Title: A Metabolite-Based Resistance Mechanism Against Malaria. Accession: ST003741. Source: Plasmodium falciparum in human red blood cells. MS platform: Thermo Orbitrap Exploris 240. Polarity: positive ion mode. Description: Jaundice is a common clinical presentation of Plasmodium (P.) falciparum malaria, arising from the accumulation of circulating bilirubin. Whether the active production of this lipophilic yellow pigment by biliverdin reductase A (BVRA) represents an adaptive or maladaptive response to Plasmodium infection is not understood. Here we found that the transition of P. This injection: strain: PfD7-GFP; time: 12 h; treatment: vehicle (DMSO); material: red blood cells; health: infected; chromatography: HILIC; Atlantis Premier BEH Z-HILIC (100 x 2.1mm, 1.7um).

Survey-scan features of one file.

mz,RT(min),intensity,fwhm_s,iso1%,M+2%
307.043,5.19,1.0e5,15,-,-
785.225,5.19,6.7e4,16,-,-
176.065,5.19,5.6e4,14,-,-
195.122,5.20,2.8e5,13,-,-
132.106,5.20,2.4e5,7,-,-
209.092,5.20,6.5e4,17,-,-
319.222,5.20,6.4e4,23,-,-
172.133,5.22,5.4e5,29,-,-
269.088,5.22,6.4e4,17,-,-
144.102,5.23,1.9e5,4,-,-
700.137,5.25,2.0e5,45,36,14
262.085,5.26,6.3e4,18,-,-
171.149,5.29,2.6e5,21,-,-
205.128,5.29,8.4e4,9,-,-
374.301,5.29,6.9e4,18,24,-
202.144,5.29,6.4e4,21,-,-
83.060,5.31,2.3e5,21,-,-
159.149,5.32,9.9e4,14,-,-
139.122,5.37,6.7e4,32,-,-
195.122,5.39,3.2e5,17,-,-
144.048,5.39,7.5e4,12,-,-
260.106,5.40,6.0e4,20,-,-
243.279,5.45,5.8e4,33,-,-
188.139,5.46,2.5e5,6,-,-
217.154,5.46,5.8e4,26,-,-
144.098,5.48,2.4e5,8,-,-
145.099,5.48,1.4e5,6,-,-
144.096,5.48,9.8e4,4,-,-
139.122,5.48,6.4e4,5,-,-
266.119,5.48,6.1e4,26,-,-
171.149,5.49,2.4e5,4,-,-
114.066,5.49,1.9e5,21,-,-
80.049,5.49,6.5e4,29,-,-
244.092,5.51,1.1e5,16,-,-
260.124,5.52,6.7e4,16,-,-
176.128,5.54,3.0e5,6,-,-
265.121,5.54,7.6e4,24,-,-
132.108,5.54,7.5e4,8,-,-
754.287,5.55,1.1e5,23,-,-
116.082,5.55,6.6e4,13,-,-
